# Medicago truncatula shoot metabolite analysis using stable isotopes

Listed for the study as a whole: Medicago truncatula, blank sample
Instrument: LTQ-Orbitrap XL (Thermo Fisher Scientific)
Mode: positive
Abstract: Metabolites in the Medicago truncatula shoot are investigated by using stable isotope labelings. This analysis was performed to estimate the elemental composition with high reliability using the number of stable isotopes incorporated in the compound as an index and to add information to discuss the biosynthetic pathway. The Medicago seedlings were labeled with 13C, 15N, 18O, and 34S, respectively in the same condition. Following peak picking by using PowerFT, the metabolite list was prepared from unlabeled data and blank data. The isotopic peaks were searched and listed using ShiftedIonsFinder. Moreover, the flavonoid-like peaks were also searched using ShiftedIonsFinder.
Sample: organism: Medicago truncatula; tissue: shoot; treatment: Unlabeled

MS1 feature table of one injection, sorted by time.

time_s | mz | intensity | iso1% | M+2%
1640 | 1152.437 | 3.1e5 | 52 | -
1640 | 323.259 | 3.0e5 | 24 | -
1640 | 305.248 | 2.6e5 | 30 | -
1640 | 525.305 | 2.1e5 | 24 | -
1640 | 548.381 | 2.0e5 | 37 | -
1640 | 568.204 | 2.0e5 | 33 | -
1640 | 456.245 | 2.0e5 | 18 | -
1640 | 1093.285 | 2.0e5 | - | -
1640 | 302.055 | 2.0e5 | 39 | -
1640 | 520.349 | 1.8e5 | - | -
1640 | 276.087 | 1.7e5 | - | -
1640 | 484.276 | 1.7e5 | 20 | -
1640 | 724.283 | 1.5e5 | 36 | -
1640 | 311.061 | 1.4e5 | - | -
1642 | 769.163 | 4.3e5 | 39 | 10
1644 | 516.302 | 6.7e5 | 24 | -
1644 | 501.322 | 5.6e5 | 29 | -
1644 | 663.375 | 4.8e5 | 35 | -
1644 | 680.402 | 3.3e5 | 40 | -
1644 | 521.130 | 2.8e5 | 23 | -
1644 | 589.323 | 2.2e5 | 37 | -
1644 | 1254.614 | 1.5e5 | 51 | -
1645 | 1237.587 | 4.4e5 | - | -
1645 | 579.227 | 4.2e5 | 26 | -
1645 | 638.271 | 1.8e5 | 46 | -
1645 | 560.329 | 1.3e5 | - | -
1645 | 987.482 | 1.2e5 | 48 | -
1648 | 825.428 | 6.9e5 | 43 | -
1648 | 679.370 | 6.8e5 | 45 | -
1648 | 457.332 | 6.7e5 | 32 | -
1648 | 207.159 | 4.2e5 | - | -
1648 | 1119.524 | 3.8e5 | 58 | 21
1648 | 1136.551 | 3.6e5 | 56 | 17
1648 | 665.283 | 2.5e5 | 38 | -
1648 | 224.186 | 1.9e5 | - | -
1648 | 602.303 | 1.7e5 | - | -
1648 | 563.141 | 1.4e5 | - | -
1648 | 303.108 | 1.2e5 | - | -
1650 | 1243.538 | 6.4e5 | 60 | 23
1650 | 528.302 | 5.0e5 | 26 | -
1650 | 1266.613 | 2.4e5 | 59 | 27
1650 | 650.768 | 2.0e5 | 61 | -
1650 | 811.412 | 2.0e5 | 40 | -
1650 | 137.621 | 1.9e5 | - | -
1650 | 661.360 | 1.6e5 | - | -
1650 | 649.396 | 1.3e5 | 49 | -
1650 | 615.354 | 1.3e5 | - | -
1652 | 463.218 | 4.2e5 | 24 | -
1652 | 481.229 | 3.9e5 | 24 | -
1652 | 503.211 | 2.7e5 | 27 | -
1652 | 441.174 | 2.4e5 | - | -
1652 | 663.267 | 2.2e5 | 37 | -
1652 | 604.282 | 2.0e5 | - | -
1652 | 526.287 | 1.4e5 | - | -
1652 | 999.445 | 1.4e5 | - | -
1655 | 571.312 | 7.1e5 | 32 | -
1655 | 1075.534 | 6.3e5 | 54 | 18
1655 | 1207.576 | 4.2e5 | 65 | 21
1655 | 606.350 | 3.8e5 | 31 | -
1655 | 623.265 | 3.4e5 | 68 | -
1655 | 299.092 | 3.2e5 | - | -
1655 | 1092.561 | 2.4e5 | 63 | 21
1655 | 943.492 | 1.9e5 | 46 | -
1655 | 611.305 | 1.9e5 | - | -
1655 | 1229.559 | 1.7e5 | 69 | -
1655 | 401.181 | 1.4e5 | - | -
1655 | 1191.582 | 1.4e5 | - | -
1655 | 505.265 | 1.3e5 | - | -
1655 | 959.523 | 1.2e5 | - | -
1655 | 1122.572 | 1.2e5 | - | -
1655 | 426.234 | 1.2e5 | - | -
1657 | 799.173 | 7.7e5 | 39 | 11
1657 | 679.298 | 6.5e5 | 38 | 8
1657 | 428.213 | 4.3e5 | 17 | -
1657 | 568.203 | 1.5e5 | - | -
1659 | 531.114 | 3.0e5 | - | -
1659 | 516.302 | 2.3e5 | - | -
1659 | 456.245 | 2.1e5 | - | -
1659 | 560.307 | 1.6e5 | - | -
1659 | 695.294 | 1.6e5 | 33 | -
1659 | 1131.524 | 1.5e5 | 63 | -
1659 | 973.502 | 1.5e5 | - | -
1662 | 607.333 | 6.4e5 | 29 | -
1662 | 540.266 | 2.8e5 | - | -
1662 | 953.476 | 2.3e5 | - | -
1662 | 624.360 | 2.1e5 | 32 | -
1662 | 629.315 | 1.4e5 | 29 | -
1664 | 769.162 | 4.2e5 | 43 | 8
1664 | 773.360 | 4.1e5 | 38 | -
1664 | 883.358 | 2.8e5 | - | -
1664 | 790.387 | 2.7e5 | 43 | -
1664 | 602.318 | 1.4e5 | - | -
1664 | 290.197 | 1.3e5 | 20 | -
1666 | 113.096 | 2.5e5 | - | -
1666 | 261.099 | 2.3e5 | 22 | -
1666 | 598.214 | 2.3e5 | - | -
1666 | 409.171 | 1.4e5 | - | -
1666 | 521.192 | 1.2e5 | - | -
1669 | 665.391 | 2.8e5 | 38 | -
1669 | 974.497 | 2.7e5 | 49 | -
